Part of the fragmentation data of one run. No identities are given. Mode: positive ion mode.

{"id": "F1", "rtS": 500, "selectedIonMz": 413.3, "moz": [413.3,202.2,172.1,157.8,220.7,238.1,371.2,56.0,389.2,212.0,252.0,208.9,131.5,374.2,273.1,369.2,200.7,371.1], "int": [100,47,44,43,42,42,39,38,34,32,31,30,28,27,26,26,25,24]}

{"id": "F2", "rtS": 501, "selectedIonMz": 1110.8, "moz": [227.0,430.9,159.0,653.3,555.0,748.7,449.5,739.7,135.0,710.7,567.9,687.0,469.1,566.9,101.5,465.3,608.8,126.3], "int": [100,38,31,27,20,19,19,19,18,18,18,18,17,17,16,16,16,16]}

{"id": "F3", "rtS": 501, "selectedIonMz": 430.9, "moz": [159.0,429.3,91.0,429.4,184.9,215.1,373.9,90.6,162.9,185.0,95.4,261.1,278.8,227.0,319.2,68.2,374.2,240.4], "int": [100,47,45,44,43,42,36,35,35,34,33,33,33,31,31,30,30,29]}

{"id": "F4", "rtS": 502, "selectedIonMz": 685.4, "moz": [685.4,227.0,683.8,275.1,477.4,268.1,159.0,277.1,683.6,683.4,111.1,624.4,385.1,275.2,569.2,685.6,682.4,144.9], "int": [100,23,15,14,14,14,13,13,13,13,12,12,12,11,11,11,11,11]}

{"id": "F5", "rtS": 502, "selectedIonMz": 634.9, "moz": [227.0,159.0,228.0,197.1,396.9,67.0,89.5,502.9,589.7,157.4,295.1,474.9,631.0,281.2,362.9,269.1,136.1,97.1], "int": [100,59,27,26,26,21,21,20,20,20,20,20,20,19,19,18,18,18]}

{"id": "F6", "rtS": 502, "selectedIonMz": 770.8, "moz": [227.0,159.0,362.9,294.9,767.5,117.3,155.7,741.6,229.0,585.5,364.9,145.2,299.5,401.2,768.6,541.7,707.4,384.8], "int": [100,55,22,19,13,11,11,11,11,11,10,10,10,10,10,9,9,9]}

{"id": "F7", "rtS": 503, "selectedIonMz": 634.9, "moz": [227.0,159.0,79.0,575.4,613.7,59.7,505.3,289.2,365.2,154.4,225.0,265.9,634.8,228.0,231.1,571.4,601.4,339.3], "int": [100,46,19,17,17,16,16,15,15,14,14,14,14,14,14,14,14,13]}

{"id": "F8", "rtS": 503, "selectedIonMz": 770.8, "moz": [226.9,159.0,362.9,58.4,770.5,714.2,620.4,239.0,754.9,441.3,294.9,430.9,729.0,750.2,600.6,746.1,336.2,520.8], "int": [100,48,17,10,10,10,9,9,9,9,9,9,9,9,8,8,8,8]}

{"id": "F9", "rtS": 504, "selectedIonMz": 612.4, "moz": [612.4,576.4,135.0,609.6,609.7,183.8,338.8,398.3,590.4,162.9,439.1,510.4,612.5,481.2,283.3,172.1,173.1,540.4], "int": [100,30,29,28,27,25,24,24,24,24,24,24,23,22,22,21,21,21]}

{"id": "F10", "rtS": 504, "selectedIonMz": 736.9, "moz": [226.9,159.0,401.2,498.9,211.3,485.8,711.5,718.9,404.6,362.9,628.8,352.8,123.0,330.9,460.8,734.8,572.7,414.3], "int": [100,65,46,42,38,37,34,34,33,33,33,32,31,31,31,31,31,30]}

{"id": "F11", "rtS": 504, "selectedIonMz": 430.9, "moz": [227.0,184.9,159.0,235.1,221.1,387.2,136.5,362.9,431.2,74.6,345.2,375.2,431.2,429.3,311.3,277.2,371.2,229.0], "int": [100,83,71,52,41,40,39,39,39,37,37,36,35,34,28,27,25,24]}

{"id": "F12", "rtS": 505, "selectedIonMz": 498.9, "moz": [227.0,159.0,91.0,442.8,163.2,288.2,165.1,69.0,182.9,437.1,208.9,298.9,299.9,485.3,411.3,430.9,226.2,473.2], "int": [100,66,61,36,35,34,33,32,29,29,28,28,28,27,27,27,25,25]}

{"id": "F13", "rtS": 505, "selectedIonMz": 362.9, "moz": [159.0,226.9,160.0,168.2,276.2,361.2,133.1,303.2,361.2,210.0], "int": [100,44,39,38,38,32,30,27,23,4]}

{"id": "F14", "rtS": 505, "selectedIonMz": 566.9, "moz": [159.0,227.0,83.9,427.3,545.9,81.9,325.1,71.4,127.7,263.2,362.8,546.4,185.9,92.3,159.5,188.2,365.1,167.1], "int": [100,100,20,18,18,18,18,18,17,17,17,17,16,15,15,15,15,15]}

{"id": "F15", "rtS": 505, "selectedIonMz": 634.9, "moz": [227.0,159.0,615.7,498.8,362.9,289.2,430.9,571.5,84.2,366.9,230.9,601.8,270.2,460.0,634.8,130.2,160.0,276.4], "int": [100,32,17,16,15,14,14,13,12,12,12,12,12,12,12,11,11,11]}

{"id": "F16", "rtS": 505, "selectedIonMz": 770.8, "moz": [227.0,159.0,430.9,362.9,488.3,601.6,770.7,137.1,294.9,51.0,561.8,91.0,519.1,68.5,219.1,303.2,520.8,768.7], "int": [100,26,13,12,8,8,8,7,7,7,7,7,7,6,6,6,6,6]}

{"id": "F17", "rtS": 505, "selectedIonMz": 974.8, "moz": [227.0,294.9,159.0,362.9,430.9,498.9,141.1,586.7,714.8,57.8,61.1,227.9,355.2,704.7,269.0,413.3,604.7,415.1], "int": [100,33,29,27,26,25,22,22,22,22,22,21,21,20,20,20,20,19]}

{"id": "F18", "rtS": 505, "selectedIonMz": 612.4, "moz": [612.4,115.1,233.0,577.4,610.4,78.2,609.8,610.1,226.9,337.2,539.4,231.9,456.2,291.1,283.3,159.0,162.9,277.1], "int": [100,38,34,33,31,30,30,30,29,28,28,27,27,27,26,24,24,24]}

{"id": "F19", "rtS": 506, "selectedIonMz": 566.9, "moz": [159.0,227.0,566.7,532.3,64.4,245.2,491.4,397.7,281.3,297.0,309.2,545.4,546.9,66.9,228.0,298.9,91.0,495.7], "int": [100,98,27,24,23,23,23,23,22,22,21,21,21,20,20,20,19,19]}

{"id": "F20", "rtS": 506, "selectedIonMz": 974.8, "moz": [227.0,362.9,430.9,159.0,738.8,49.0,141.5,228.9,296.0,298.9,151.0,932.3,553.2,104.1,270.9,796.8,443.2,231.1], "int": [100,92,83,51,39,33,32,31,31,31,29,29,27,26,26,26,26,25]}

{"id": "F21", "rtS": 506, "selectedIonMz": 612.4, "moz": [612.4,609.8,271.0,98.7,192.2,263.2,325.1,171.1,201.0,289.9,93.2,135.0,609.4,173.1,610.3,226.9,298.9,365.6], "int": [100,18,16,16,15,15,15,14,14,14,14,14,14,13,13,13,13,13]}

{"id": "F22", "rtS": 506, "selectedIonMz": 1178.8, "moz": [226.9,362.9,437.2,159.0,590.1,294.9,438.2,748.2,724.9,902.0,301.2,448.2,566.9,635.9,158.4,177.9,208.0,518.4], "int": [100,57,48,43,42,37,34,33,32,32,31,31,31,31,30,30,30,30]}

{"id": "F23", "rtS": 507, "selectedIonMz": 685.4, "moz": [685.4,301.2,685.7,311.3,584.9,683.8,178.8,683.6,685.6,351.7,667.4,434.9,655.4,683.7,685.1,597.6,440.2,596.4], "int": [100,10,9,8,8,8,7,7,7,7,7,7,6,6,6,6,6,6]}

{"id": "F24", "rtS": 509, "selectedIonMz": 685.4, "moz": [685.4,685.6,685.6,612.6,126.1,685.1,220.6,261.2,149.6,660.4,217.1,183.1,445.5,48.1,127.1,487.2,683.9,143.0], "int": [100,11,8,6,6,5,5,5,5,5,5,5,5,4,4,4,4,4]}

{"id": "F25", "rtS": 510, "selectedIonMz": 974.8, "moz": [227.0,362.9,430.9,159.0,226.1,301.2,498.9,420.9,135.0,129.0,180.0,636.9,771.1,622.7,658.8,209.4,570.9,508.2], "int": [100,89,50,36,31,29,28,24,23,22,22,22,22,21,21,20,20,19]}

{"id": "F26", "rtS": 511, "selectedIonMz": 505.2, "moz": [371.2,502.2,503.4,227.0,335.2,505.3,502.4,301.2,65.9,446.4,470.3,420.3,184.9,334.3,256.9,389.2,145.1,141.1], "int": [100,79,73,67,62,62,60,56,54,50,49,47,46,43,42,41,40,38]}

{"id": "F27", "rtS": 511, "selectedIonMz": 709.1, "moz": [709.5,707.5,91.0,159.0,390.8,227.0,496.3,619.4,389.2,503.0,663.0,688.8,666.5,384.1,524.0,173.8,371.1,619.4], "int": [100,91,84,77,77,72,58,58,56,56,56,54,53,52,52,49,49,49]}

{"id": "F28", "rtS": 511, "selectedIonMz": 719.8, "moz": [227.0,159.0,685.4,151.6,439.2,492.8,648.9,716.8,313.9,312.9,625.4,663.5,61.7,123.5,230.9,557.8,602.1,675.4], "int": [100,85,60,56,48,48,48,48,47,46,46,46,44,44,44,44,44,44]}

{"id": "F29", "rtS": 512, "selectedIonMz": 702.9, "moz": [159.0,227.0,298.9,362.9,702.6,229.0,306.2,565.1,679.4,62.6,311.3,702.8,483.4,475.4,119.0,55.0,275.1,146.1], "int": [100,85,11,11,11,10,10,9,8,8,8,8,8,7,7,7,7,7]}

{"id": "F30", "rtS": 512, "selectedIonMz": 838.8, "moz": [227.0,362.9,430.9,159.0,301.2,431.9,839.2,124.9,133.1,812.5,523.9,158.4,160.0,740.5,147.7,228.0,498.4,602.7], "int": [100,39,33,27,14,11,10,9,9,9,9,9,9,9,9,9,9,9]}

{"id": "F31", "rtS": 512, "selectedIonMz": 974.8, "moz": [227.0,362.9,430.9,301.2,771.1,57.8,132.5,521.8,108.7,762.1,371.1,498.9,288.9,105.3,432.9,566.9,609.9,370.9], "int": [100,68,41,33,18,18,17,17,16,15,15,15,14,14,14,14,13,13]}

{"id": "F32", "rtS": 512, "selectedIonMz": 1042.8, "moz": [227.0,362.9,430.9,430.9,159.0,498.9,566.9,107.1,563.4,460.2,618.5,1041.2,213.0,268.0,502.9,581.9,216.9,465.2], "int": [100,46,41,28,27,22,22,21,19,18,18,18,17,17,17,17,17,16]}

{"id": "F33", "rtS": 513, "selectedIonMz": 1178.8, "moz": [227.0,362.9,430.9,911.2,986.9,698.6,294.9,1110.8,252.9,600.3,590.1,296.2,548.8,229.5,391.2,681.5,700.0,841.8], "int": [100,63,54,31,31,31,29,29,28,28,28,26,26,25,24,24,24,24]}

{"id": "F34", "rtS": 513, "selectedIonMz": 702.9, "moz": [159.0,227.0,228.0,369.2,451.0,66.4,162.9,651.9,299.1,689.5,113.7,203.5,699.9,458.4,517.4,638.0,688.5,146.6], "int": [100,88,12,11,9,8,8,8,7,7,7,7,7,7,7,7,7,7]}

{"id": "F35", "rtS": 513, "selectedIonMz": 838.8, "moz": [227.0,362.9,159.0,294.9,173.1,437.2,389.9,836.6,424.9,499.1,157.3,778.8,53.6,795.2,279.2,586.3,837.3,207.7], "int": [100,34,23,16,15,14,12,12,10,10,9,9,9,9,9,9,8,8]}

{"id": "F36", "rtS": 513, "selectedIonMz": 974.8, "moz": [227.0,430.9,362.9,159.0,430.9,294.9,335.1,499.9,128.5,693.8,323.2,441.2,301.2,228.0,229.0,502.9,91.0,146.9], "int": [100,56,53,49,49,26,23,22,22,22,21,21,20,20,20,19,19,18]}

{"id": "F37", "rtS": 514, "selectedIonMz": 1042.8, "moz": [227.0,362.9,498.9,430.9,159.0,566.9,731.5,209.3,366.2,193.1,638.9,329.2,543.3,568.9,218.9,634.9,789.9,226.2], "int": [100,76,36,33,30,30,24,21,20,19,19,18,17,17,17,17,17,17]}

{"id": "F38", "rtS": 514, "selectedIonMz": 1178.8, "moz": [566.9,362.9,227.0,159.0,610.7,134.6,430.9,502.9,229.0,243.0,710.8,499.0,498.8,184.5,634.9,156.3,352.9,827.2], "int": [100,70,44,39,33,32,32,30,30,29,29,27,27,26,26,26,26,26]}

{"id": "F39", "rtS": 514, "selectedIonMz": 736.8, "moz": [226.9,247.1,228.0,295.9,184.1,97.1,267.9,596.4,591.4,301.2,737.0,294.9,402.8,736.5,506.3,683.4,238.2,734.7], "int": [100,50,48,47,42,41,41,41,38,36,36,35,35,34,33,33,33,33]}

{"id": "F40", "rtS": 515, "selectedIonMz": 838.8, "moz": [227.0,159.0,362.9,294.9,430.9,66.5,95.3,201.4,836.4,311.2,644.4,669.2,823.7,156.3,430.8,802.0,289.1,405.2], "int": [100,23,23,17,9,7,7,7,7,6,6,6,6,6,6,6,6,6]}

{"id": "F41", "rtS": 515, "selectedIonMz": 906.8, "moz": [159.0,226.9,362.9,430.9,363.0,454.8,432.9,426.5,401.3,529.0,271.0,678.8,101.9,370.9,514.8,710.8,869.7,273.1], "int": [100,94,82,55,38,36,26,25,25,24,23,23,23,23,22,22,22,21]}

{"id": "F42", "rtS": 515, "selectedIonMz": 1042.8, "moz": [227.0,362.9,430.9,159.0,432.9,298.9,133.0,655.7,297.2,566.9,856.7,728.7,498.9,582.8,542.8,706.8,109.9,296.9], "int": [100,52,45,29,22,19,19,19,18,16,16,16,16,16,15,15,15,15]}

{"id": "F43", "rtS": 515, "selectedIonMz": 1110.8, "moz": [362.9,227.0,430.9,498.9,431.9,1108.0,566.9,159.0,423.8,259.9,629.8,112.3,697.7,329.2,498.9,500.9,1035.0,108.7], "int": [100,90,80,48,41,38,37,36,36,34,34,33,31,31,29,29,29,29]}

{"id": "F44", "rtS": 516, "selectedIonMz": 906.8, "moz": [227.0,430.9,159.0,362.9,160.0,68.9,58.2,363.9,748.5,249.1,231.1,58.0,124.0,228.0,578.9,69.3,903.1,684.2], "int": [100,21,17,10,8,7,6,6,6,6,6,6,6,6,6,6,5,5]}

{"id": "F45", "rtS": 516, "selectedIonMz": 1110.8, "moz": [227.0,430.9,566.9,362.9,228.0,273.7,352.9,201.0,498.9,933.8,1042.7,669.7,729.1,162.0,498.1,612.8,665.3,221.9], "int": [100,26,19,17,16,16,16,15,15,15,14,14,13,13,13,13,13,13]}

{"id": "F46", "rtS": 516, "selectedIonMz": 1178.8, "moz": [227.0,430.9,362.9,228.0,159.0,1163.5,295.0,883.5,463.3,413.5,69.7,229.0,635.9,174.9,494.4,135.0,911.2,417.4], "int": [100,44,38,37,34,31,31,29,28,27,26,25,24,24,22,22,21,21]}

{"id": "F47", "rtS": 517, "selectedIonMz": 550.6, "moz": [550.6,243.1,496.6,153.0,167.8,166.1,252.9,288.0,371.2,516.8,71.7,549.0,515.3,455.3,346.2,195.1,298.4,354.1], "int": [100,54,45,44,43,42,38,38,38,38,38,38,37,36,35,34,33,33]}

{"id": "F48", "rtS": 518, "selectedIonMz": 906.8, "moz": [227.0,362.9,159.0,430.9,294.9,490.3,498.9,133.0,59.6,311.2,93.1,229.0,880.1,107.1,181.0,219.5,51.8,228.0], "int": [100,39,39,33,22,18,17,16,16,15,15,15,15,14,14,14,13,13]}

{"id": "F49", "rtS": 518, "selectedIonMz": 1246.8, "moz": [362.9,227.0,566.9,634.9,430.9,294.9,876.9,882.2,498.9,892.2,820.3,840.9,127.8,243.8,632.9,163.1,784.3,363.2], "int": [100,90,80,53,48,41,37,37,34,33,32,32,32,28,28,27,27,26]}

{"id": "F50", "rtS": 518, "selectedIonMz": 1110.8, "moz": [227.0,362.9,430.9,566.9,702.8,635.5,740.3,634.9,217.8,363.0,875.8,169.1,228.0,300.0,107.3,243.7,571.9,844.2], "int": [100,45,45,45,28,24,24,24,22,21,21,20,19,19,18,18,18,18]}

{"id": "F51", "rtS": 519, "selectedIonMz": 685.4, "moz": [685.4,159.0,660.7,226.9,265.1,420.9,685.7,683.6,230.9,199.1,678.8,683.7,208.0,389.2,487.3,547.3,346.2,295.9], "int": [100,44,22,21,19,18,18,18,17,16,16,16,16,15,15,15,15,15]}

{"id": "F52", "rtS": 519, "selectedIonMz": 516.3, "moz": [516.3,516.4,516.5,139.1,157.1,513.4,334.9,452.8,258.1,152.1,247.2,411.1,108.0,405.3,516.4,329.2,403.5,490.8], "int": [100,22,21,20,20,20,19,19,18,17,17,17,16,16,16,15,15,15]}

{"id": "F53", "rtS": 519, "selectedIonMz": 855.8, "moz": [227.0,853.6,853.6,855.7,362.9,853.8,135.0,519.8,541.4,359.2,520.3,179.1,334.2,499.4,362.9,447.3,832.9,166.1], "int": [100,39,39,33,29,29,28,28,27,26,25,24,24,24,22,22,22,21]}

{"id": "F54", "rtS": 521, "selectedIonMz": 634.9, "moz": [226.9,159.0,626.5,135.1,78.8,124.4,228.9,634.9,60.9,263.1,547.3,634.7,82.6,135.0,266.0,214.0,614.5,617.0], "int": [100,68,23,18,17,17,17,16,15,15,15,15,15,15,14,14,14,14]}

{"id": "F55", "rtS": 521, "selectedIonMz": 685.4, "moz": [685.4,227.0,685.6,308.9,357.3,683.6,538.8,159.0,571.8,571.4,427.3,661.4,413.3,669.8,361.3,525.4,623.5,123.1], "int": [100,24,22,18,18,18,17,17,17,16,15,15,15,15,14,14,14,14]}

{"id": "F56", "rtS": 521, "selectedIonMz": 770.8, "moz": [227.0,159.0,362.9,228.0,153.8,56.0,115.1,193.4,757.7,700.4,434.8,141.8,438.3,451.2,122.5,181.9,270.9,563.4], "int": [100,35,18,15,9,9,9,8,8,8,8,7,7,7,7,7,7,7]}

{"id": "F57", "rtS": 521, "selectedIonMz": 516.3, "moz": [516.3,108.0,315.2,252.9,227.0,187.7,191.4,417.3,219.0,179.2,241.1,403.3,175.9,371.2,342.9,352.1,91.0,280.4], "int": [100,27,27,26,24,23,23,23,21,20,20,20,20,19,19,19,18,18]}

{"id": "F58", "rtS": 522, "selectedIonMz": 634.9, "moz": [227.0,159.0,130.0,347.2,615.4,206.1,219.1,346.2,107.5,566.1,222.9,595.9,114.1,213.1,121.1,294.9,360.9,563.3], "int": [100,46,38,29,28,28,28,28,27,27,26,26,25,25,25,25,25,25]}

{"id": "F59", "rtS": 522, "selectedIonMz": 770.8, "moz": [227.0,159.0,228.0,430.9,362.9,214.5,767.6,770.7,79.0,191.0,442.3,750.8,496.0,769.0,294.9,343.1,180.7,173.1], "int": [100,38,17,17,15,13,13,12,11,11,11,10,10,10,9,9,9,9]}

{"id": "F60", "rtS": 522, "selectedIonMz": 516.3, "moz": [516.3,516.4,176.1,159.0,193.1,495.8,319.2,457.4,495.3,331.2,198.6,445.3,172.9,313.2,508.2,513.3,174.9,184.9], "int": [100,47,42,37,37,37,36,35,35,34,33,33,33,33,33,31,30,30]}

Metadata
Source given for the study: Actinomyces
Instrument: maXis
Study: ICBG Stuffs Upload
Accession: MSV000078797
